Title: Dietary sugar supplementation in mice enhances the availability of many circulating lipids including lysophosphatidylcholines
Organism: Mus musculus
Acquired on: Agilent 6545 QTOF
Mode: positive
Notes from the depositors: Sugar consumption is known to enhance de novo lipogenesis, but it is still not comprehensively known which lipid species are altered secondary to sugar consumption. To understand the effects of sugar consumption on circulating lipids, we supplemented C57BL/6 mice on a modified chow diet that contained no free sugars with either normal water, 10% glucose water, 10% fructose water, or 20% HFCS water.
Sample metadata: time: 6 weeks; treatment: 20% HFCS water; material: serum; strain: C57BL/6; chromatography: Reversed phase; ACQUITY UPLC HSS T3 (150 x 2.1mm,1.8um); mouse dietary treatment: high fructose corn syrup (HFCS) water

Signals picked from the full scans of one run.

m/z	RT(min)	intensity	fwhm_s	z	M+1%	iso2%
468.8	3.26	1.4e3	9	-	-	-
567.4	3.26	6.6e2	8	-	-	-
543.4	3.26	6.4e2	10	-	-	-
568.4	3.26	4.3e2	3	-	-	-
792.8	3.26	4.3e2	25	-	-	-
446.8	3.27	8.8e2	11	-	-	-
969.7	3.27	8.2e2	8	1	49	-
447.3	3.27	5.8e2	13	-	-	-
424.8	3.27	4.1e2	6	-	-	-
493.9	3.27	2.4e3	10	-	-	-
924.6	3.27	2.4e3	9	-	-	-
472.3	3.28	8.3e2	9	-	-	-
788.5	3.28	6.6e2	15	-	-	-
1144.7	3.28	4.2e2	36	-	-	-
897.5	3.29	5.3e2	9	-	-	-
484.8	3.29	5.0e2	7	-	-	-
616.8	3.29	4.5e2	26	-	-	-
744.5	3.29	3.4e2	9	-	-	-
471.8	3.30	2.0e3	10	-	-	-
433.3	3.30	9.8e2	9	-	-	-
455.8	3.31	2.4e3	10	-	-	-
925.7	3.31	1.1e3	10	-	-	-
433.8	3.31	5.9e2	12	-	-	-
163.1	3.31	5.3e2	8	-	-	-
463.3	3.31	4.1e2	5	-	-	-
441.3	3.31	3.5e2	4	-	-	-
1122.7	3.31	7.2e2	131	-	-	-
592.3	3.32	3.6e2	7	-	-	-
419.3	3.32	3.5e2	2	-	-	-
880.8	3.32	3.3e2	3	-	-	-
440.9	3.33	3.8e2	21	-	-	-
1320.7	3.35	3.9e2	37	-	-	-
206.2	3.36	6.0e2	6	-	-	-
853.5	3.36	5.5e2	8	1	59	-
427.8	3.36	1.4e3	10	-	-	-
450.3	3.36	7.6e2	10	-	-	-
588.8	3.36	3.5e2	5	-	-	-
851.5	3.37	1.2e3	10	-	-	-
882.6	3.37	7.3e2	9	-	-	-
440.8	3.37	6.7e2	10	-	-	-
370.7	3.37	3.5e2	6	-	-	-
449.8	3.38	1.8e3	10	-	-	-
286.3	3.38	1.3e3	10	1	26	-
807.5	3.38	9.7e2	12	-	-	-
573.5	3.38	3.5e2	8	-	-	-
652.4	3.39	3.4e2	7	-	-	-
428.3	3.40	4.7e2	10	-	-	-
809.4	3.40	4.1e2	11	-	-	-
340.2	3.41	4.0e2	3	-	-	-
258.3	3.41	3.7e2	7	-	-	-
348.7	3.41	3.5e2	6	-	-	-
284.3	3.41	7.6e2	11	-	-	-
838.6	3.41	6.7e2	9	-	-	-
419.3	3.41	4.3e2	5	-	-	-
397.3	3.43	3.7e2	8	-	-	-
318.2	3.44	3.3e2	4	-	-	-
765.4	3.45	4.1e2	10	-	-	-
297.2	3.45	3.9e2	10	-	-	-
790.6	3.46	3.6e2	10	-	-	-
326.7	3.46	3.7e2	3	-	-	-
405.3	3.47	1.6e3	9	-	-	-
968.8	3.47	4.7e2	27	-	-	-
470.3	3.47	4.2e2	7	-	-	-
405.8	3.48	8.1e2	8	-	-	-
398.3	3.50	1.3e3	11	1	38	-
699.4	3.50	4.8e2	9	-	-	-
242.9	3.51	4.5e2	23	-	-	-
300.3	3.51	4.4e2	7	-	-	-
386.2	3.51	4.2e2	7	-	-	-
721.4	3.52	4.7e2	6	-	-	-
743.4	3.52	3.8e2	7	-	-	-
516.4	3.54	1.1e3	17	-	-	-
719.4	3.54	5.9e2	9	-	-	-
924.8	3.56	9.0e2	105	-	-	-
528.9	3.57	6.9e2	35	-	-	-
283.2	3.57	3.8e2	5	-	-	-
677.4	3.58	3.9e2	8	-	-	-
748.8	3.60	1.2e3	30	-	-	-
253.2	3.60	8.2e2	14	-	-	-
655.4	3.60	5.8e2	10	-	-	-
301.2	3.61	3.7e2	4	-	-	-
572.4	3.62	1.6e3	6	-	-	-
512.3	3.62	5.9e2	10	-	-	-
547.1	3.62	5.7e2	12	-	-	-
530.4	3.64	1.5e3	20	-	-	-
723.1	3.64	5.3e2	16	-	-	-
543.4	3.64	4.3e2	4	-	-	-
573.4	3.65	1.9e3	2	-	-	-
664.5	3.65	3.5e2	6	-	-	-
550.3	3.65	3.4e2	7	-	-	-
296.3	3.66	1.3e3	10	-	-	-
611.4	3.66	6.6e2	10	1	58	-
487.4	3.67	6.1e2	10	-	-	-
591.3	3.67	5.2e2	7	-	-	-
531.4	3.67	4.6e2	17	-	-	-
914.7	3.67	4.3e2	6	-	-	-
566.3	3.67	3.5e2	7	-	-	-
766.3	3.69	5.5e2	9	-	-	-
631.4	3.69	4.6e2	7	-	-	-
371.2	3.69	4.0e2	10	-	-	-
586.4	3.70	5.4e2	11	-	-	-
578.4	3.70	4.8e2	7	-	-	-
590.3	3.70	1.4e3	7	-	-	-
599.4	3.70	5.7e2	9	-	-	-
255.2	3.70	4.5e2	3	-	-	-
543.4	3.70	4.2e2	3	-	-	-
543.4	3.72	3.2e2	2	-	-	-
268.3	3.73	1.3e3	13	-	-	-
523.3	3.73	4.6e2	9	-	-	-
555.4	3.74	7.3e2	9	1	44	-
748.8	3.75	9.2e2	3	-	-	-
284.3	3.75	5.1e2	8	-	-	-
214.2	3.75	5.0e2	4	-	-	-
192.2	3.75	4.0e2	5	-	-	-
620.4	3.76	4.3e2	8	-	-	-
541.3	3.77	1.3e3	9	1	45	-
574.4	3.77	1.2e3	9	-	-	-
612.4	3.77	5.2e2	4	-	-	-
656.9	3.77	4.3e2	9	-	-	-
576.4	3.79	5.2e2	11	-	-	-
463.3	3.79	3.2e2	7	-	-	-
543.4	3.80	3.4e2	4	-	-	-
764.3	3.80	4.9e2	11	-	-	-
511.4	3.81	1.1e3	9	-	-	-
614.2	3.81	8.6e2	13	-	-	-
543.4	3.81	4.0e2	6	-	-	-
634.4	3.82	8.3e2	10	-	-	-
332.3	3.84	1.5e3	10	1	29	-
371.2	3.84	5.8e2	4	-	-	-
814.1	3.84	5.3e2	10	-	-	-
497.3	3.84	4.7e2	7	-	-	-
777.3	3.85	3.7e2	3	-	-	-
892.5	3.85	3.4e2	13	-	-	-
612.4	3.85	1.0e3	10	-	-	-
763.3	3.85	8.6e2	12	-	-	-
175.1	3.85	5.9e2	8	-	-	-
792.1	3.85	4.8e2	11	-	-	-
749.3	3.86	1.1e3	14	1	43	-
634.9	3.86	5.0e2	12	-	-	-
615.2	3.86	4.9e2	10	-	-	-
527.3	3.88	1.1e3	8	-	-	-
612.9	3.88	8.2e2	11	-	-	-
562.4	3.89	8.0e2	17	-	-	-
265.3	3.89	6.7e2	11	-	-	-
554.3	3.89	4.6e2	5	-	-	-
467.4	3.90	1.6e3	8	1	32	-
532.4	3.90	7.0e2	9	-	-	-
177.1	3.90	3.7e2	3	-	-	-
327.2	3.90	9.3e2	8	-	-	-
566.3	3.91	2.0e3	7	1	35	-
362.3	3.91	4.3e2	11	-	-	-
619.4	3.91	4.1e2	5	-	-	-
590.9	3.92	1.0e3	10	-	-	-
742.3	3.92	1.0e3	7	-	-	-
742.4	3.92	8.2e2	11	-	-	-
664.5	3.93	3.3e2	9	-	-	-
655.3	3.94	1.8e3	11	-	-	-
590.4	3.94	1.4e3	11	-	-	-
616.8	3.94	3.7e2	9	-	-	-
442.4	3.94	6.6e2	11	-	-	-
488.4	3.96	5.3e2	8	-	-	-
258.3	3.96	5.0e2	9	-	-	-
743.4	3.96	4.0e2	5	-	-	-
423.3	3.97	2.1e3	9	1	35	-
568.9	3.97	1.1e3	13	-	-	-
283.2	3.97	1.0e3	7	-	-	-
656.3	3.97	6.6e2	10	-	-	-
440.9	3.97	3.9e2	11	-	-	-
1118.7	3.98	3.8e2	8	-	-	-
756.4	3.98	3.8e2	9	-	-	-
568.4	3.99	1.8e3	12	1	32	-
1074.7	3.99	5.3e2	11	-	-	-
445.3	3.99	6.5e2	9	-	-	-
482.3	4.00	8.0e2	8	-	-	-
177.1	4.00	3.2e2	4	-	-	-
916.2	4.03	3.7e2	5	-	-	-
740.3	4.03	3.3e2	5	-	-	-
239.1	4.04	1.1e3	8	-	-	-
466.4	4.04	9.0e2	8	-	-	-
444.3	4.04	4.0e2	7	-	-	-
1075.7	4.04	3.8e2	9	-	-	-
546.9	4.04	1.5e3	12	-	-	-
524.9	4.05	1.6e3	11	-	-	-
401.3	4.05	1.1e3	8	-	-	-
719.3	4.05	4.0e2	7	-	-	-
793.5	4.07	3.7e2	5	-	-	-
718.3	4.08	1.2e3	7	-	-	-
195.1	4.09	7.1e2	10	-	-	-
525.4	4.09	7.0e2	10	-	-	-
1030.7	4.09	9.0e2	12	1	62	-
771.5	4.09	4.5e2	14	-	-	-
502.9	4.11	1.7e3	11	-	-	-
532.4	4.11	4.0e2	6	-	-	-
293.3	4.11	3.7e2	6	-	-	-
502.3	4.12	2.3e3	8	1	31	-
372.2	4.12	9.1e2	7	-	-	-
474.1	4.12	5.2e2	7	-	-	-
516.4	4.12	3.4e2	4	-	-	-
353.3	4.13	7.8e2	8	-	-	-
503.3	4.13	6.6e2	8	-	-	-
772.0	4.13	5.0e2	11	-	-	-
515.9	4.13	3.6e2	6	-	-	-
988.7	4.13	3.4e2	7	-	-	-
422.4	4.14	8.5e2	7	-	-	-
493.8	4.14	4.1e2	8	-	-	-
850.5	4.14	3.8e2	6	-	-	-
543.4	4.15	6.0e2	6	-	-	-
357.3	4.15	5.5e2	8	-	-	-
425.8	4.15	4.7e2	7	-	-	-
534.3	4.16	1.7e3	9	1	42	-
986.7	4.16	1.5e3	12	-	-	-
749.5	4.16	8.3e2	13	1	45	-
750.0	4.16	8.0e2	8	-	-	-
447.2	4.18	1.5e3	9	1	27	-
728.0	4.18	1.1e3	9	-	-	-
548.3	4.19	1.4e3	8	1	32	-
987.7	4.19	8.0e2	12	-	-	-
727.5	4.21	1.4e3	10	1	44	-
308.3	4.21	5.4e2	6	-	-	-
471.8	4.21	4.9e2	10	-	-	-
391.0	4.21	3.6e2	6	-	-	-
412.9	4.21	3.4e2	12	-	-	-
942.6	4.22	2.6e3	11	1	51	18
151.1	4.22	6.5e2	5	-	-	-
464.2	4.22	5.7e2	7	-	-	-
588.8	4.22	3.4e2	3	-	-	-
480.8	4.23	1.7e3	11	-	-	-
900.6	4.23	6.7e2	11	-	-	-
705.9	4.24	1.7e3	12	-	-	-
479.3	4.24	4.0e2	6	-	-	-
458.3	4.24	2.5e3	11	1	21	-
298.3	4.24	4.6e2	6	-	-	-
705.4	4.27	2.1e3	12	1	48	-
478.3	4.27	1.3e3	7	-	-	-
899.6	4.28	2.2e3	11	-	-	-
458.8	4.28	1.6e3	10	-	-	-
449.8	4.28	7.0e2	12	-	-	-
247.2	4.28	5.0e2	5	-	-	-
232.2	4.28	1.0e3	6	-	-	-
548.4	4.28	6.8e2	9	-	-	-
1320.7	4.28	4.2e2	84	-	-	-
440.9	4.29	5.2e2	18	-	-	-
792.8	4.30	5.6e2	23	-	-	-
683.9	4.31	2.3e3	13	1	22	-
543.5	4.32	9.7e2	11	-	-	-
436.8	4.32	9.0e2	11	-	-	-
436.3	4.35	2.0e3	11	-	-	-
427.8	4.35	6.5e2	9	-	-	-
1474.7	4.36	3.4e2	20	-	-	-
776.6	4.37	5.7e2	12	-	-	-
662.9	4.37	4.4e2	11	-	-	-
848.5	4.38	3.8e2	23	-	-	-
543.5	4.38	2.6e3	4	-	-	-
508.3	4.39	1.3e3	10	-	-	-
748.8	4.39	1.2e3	43	-	-	-
284.3	4.39	7.3e2	9	-	-	-
1304.8	4.39	4.7e2	11	1	81	-
302.3	4.39	3.9e2	7	-	-	-
732.5	4.40	9.4e2	15	-	-	-
456.2	4.41	4.8e2	9	-	-	-
1260.8	4.42	7.7e2	14	1	77	-
509.3	4.42	4.5e2	8	-	-	-
572.4	4.42	4.0e2	12	-	-	-
283.3	4.42	3.5e2	7	-	-	-
327.1	4.43	6.1e2	9	-	-	-
431.2	4.43	4.8e2	6	-	-	-
733.6	4.43	4.1e2	13	-	-	-
531.4	4.44	8.2e2	12	-	-	-
385.2	4.44	3.5e2	6	-	-	-
640.4	4.45	2.0e3	12	-	-	-
640.9	4.47	7.4e2	12	-	-	-
390.9	4.47	3.3e2	16	-	-	-
561.1	4.48	4.7e2	8	-	-	-
688.5	4.48	1.9e3	13	1	32	-
1218.7	4.48	5.2e2	10	-	-	-
1216.7	4.49	1.6e3	10	1	67	-
372.3	4.49	1.1e3	8	-	-	-
326.4	4.50	1.2e3	10	1	27	-
737.1	4.50	3.6e2	9	-	-	-
616.5	4.50	3.5e2	4	-	-	-
265.3	4.51	6.8e2	7	-	-	-
354.3	4.51	6.7e2	7	-	-	-
394.3	4.52	3.9e2	7	-	-	-
459.5	4.53	4.5e2	5	-	-	-
330.3	4.53	1.2e3	13	1	31	-
412.9	4.53	3.3e2	12	-	-	-
518.3	4.54	3.5e2	6	-	-	-
601.5	4.55	7.0e2	4	-	-	-
1172.7	4.56	2.6e3	11	1	76	-
284.3	4.56	5.1e2	11	-	-	-
1068.6	4.56	4.2e2	12	-	-	-
644.5	4.57	2.6e3	14	1	34	-
587.4	4.57	4.1e2	9	-	-	-
596.4	4.58	2.4e3	12	-	-	-
596.9	4.59	9.1e2	10	-	-	-
760.5	4.60	3.7e2	20	-	-	-
287.2	4.61	5.7e2	7	-	-	-
564.8	4.61	3.3e2	10	-	-	-
369.1	4.62	1.8e3	8	-	-	-
1024.6	4.62	4.5e2	15	-	-	-
286.3	4.62	4.4e2	8	-	-	-
492.2	4.63	4.5e2	9	-	-	-
574.4	4.64	2.5e3	10	-	-	-
574.9	4.64	8.9e2	13	-	-	-
656.3	4.64	8.1e2	8	-	-	-
456.2	4.64	7.0e2	8	-	-	-
533.3	4.65	1.6e3	9	-	-	-
383.1	4.66	8.3e2	9	-	-	-
370.1	4.66	4.4e2	8	-	-	-
228.2	4.66	4.2e2	7	-	-	-
1025.6	4.66	3.6e2	11	-	-	-
1086.7	4.67	1.6e3	11	-	-	-
562.3	4.67	1.9e3	9	1	41	-
542.8	4.68	5.1e2	10	-	-	-
994.5	4.68	3.4e2	5	-	-	-
534.3	4.69	7.9e2	9	-	-	-
655.3	4.70	1.9e3	10	-	-	-
672.4	4.70	6.3e2	12	-	-	-
704.9	4.70	3.3e2	3	-	-	-
570.4	4.71	1.7e3	7	1	36	-
293.1	4.71	6.7e2	10	-	-	-
371.2	4.71	3.7e2	12	-	-	-
980.6	4.72	5.3e2	14	1	72	-
617.4	4.72	4.9e2	6	-	-	-
530.8	4.72	5.6e2	12	-	-	-
557.4	4.73	1.4e3	15	-	-	-
1087.7	4.73	4.5e2	12	-	-	-
617.4	4.75	4.5e2	6	-	-	-
558.5	4.76	3.9e2	9	-	-	-
936.6	4.77	5.6e2	17	-	-	-
400.3	4.77	4.0e2	9	-	-	-
748.8	4.77	1.1e3	20	-	-	-
573.4	4.77	6.5e2	7	-	-	-
279.3	4.78	1.1e3	5	-	-	-
399.4	4.78	4.9e2	7	-	-	-
454.3	4.79	9.8e2	6	-	-	-
283.3	4.79	7.7e2	15	-	-	-
520.8	4.80	4.4e2	10	-	-	-
990.7	4.80	3.8e2	7	-	-	-
508.3	4.81	9.9e2	12	-	-	-
892.5	4.81	5.5e2	23	-	-	-
937.6	4.81	3.8e2	11	-	-	-
279.3	4.82	8.5e2	3	-	-	-
716.4	4.82	5.1e2	27	-	-	-
499.3	4.82	4.1e2	11	-	-	-
313.3	4.82	4.0e2	6	-	-	-
588.8	4.82	3.2e2	11	-	-	-
513.4	4.86	1.2e3	15	-	-	-
498.8	4.87	4.0e2	8	-	-	-
530.4	4.87	3.5e2	5	-	-	-
485.3	4.90	1.3e3	9	-	-	-
529.4	4.90	9.2e2	7	-	-	-
616.5	4.90	3.3e2	6	-	-	-
485.8	4.91	8.0e2	10	-	-	-
327.2	4.92	5.2e2	18	-	-	-
893.5	4.92	3.6e2	15	-	-	-
478.3	4.94	5.3e2	8	-	-	-
695.3	4.94	3.6e2	4	-	-	-
469.4	4.96	1.1e3	15	-	-	-
486.3	4.96	4.9e2	13	-	-	-
892.2	4.96	3.7e2	6	-	-	-
694.3	4.98	1.1e3	10	-	-	-
425.4	5.00	6.2e2	6	-	-	-
485.3	5.01	9.2e2	11	-	-	-
595.4	5.02	3.3e2	7	-	-	-
824.6	5.03	3.8e2	8	-	-	-
425.4	5.06	7.2e2	8	-	-	-
580.4	5.06	1.1e3	12	-	-	-
283.3	5.06	1.0e3	11	-	-	-
441.3	5.06	6.5e2	10	-	-	-
504.4	5.06	3.7e2	4	-	-	-
528.4	5.07	6.1e2	13	-	-	-
284.3	5.08	4.2e2	7	-	-	-
463.3	5.09	5.9e2	7	-	-	-
936.6	5.10	3.3e2	9	-	-	-
867.5	5.11	7.0e2	10	-	-	-
780.5	5.11	4.8e2	9	-	-	-
581.4	5.11	3.7e2	10	-	-	-
315.2	5.11	3.7e2	7	-	-	-
412.9	5.11	3.6e2	12	-	-	-
239.1	5.12	7.0e2	16	-	-	-
286.3	5.12	4.1e2	10	-	-	-
257.3	5.12	4.1e2	6	-	-	-
638.8	5.12	3.5e2	9	-	-	-
450.4	5.13	3.2e2	9	-	-	-
529.4	5.14	3.9e2	5	-	-	-
543.3	5.15	3.7e2	4	-	-	-
484.4	5.16	5.0e2	10	-	-	-
363.3	5.16	6.2e2	15	-	-	-
195.1	5.18	5.8e2	15	-	-	-
736.5	5.18	5.0e2	15	-	-	-
414.3	5.19	1.3e3	8	1	29	-
380.3	5.19	1.2e3	16	-	-	-
283.3	5.19	1.1e3	19	-	-	-
476.3	5.19	5.8e2	7	-	-	-
426.4	5.20	2.4e3	10	1	27	-
563.6	5.20	4.0e2	15	-	-	-
688.5	5.20	3.9e2	9	-	-	-
397.3	5.21	4.4e2	9	-	-	-
595.4	5.21	5.5e2	11	-	-	-
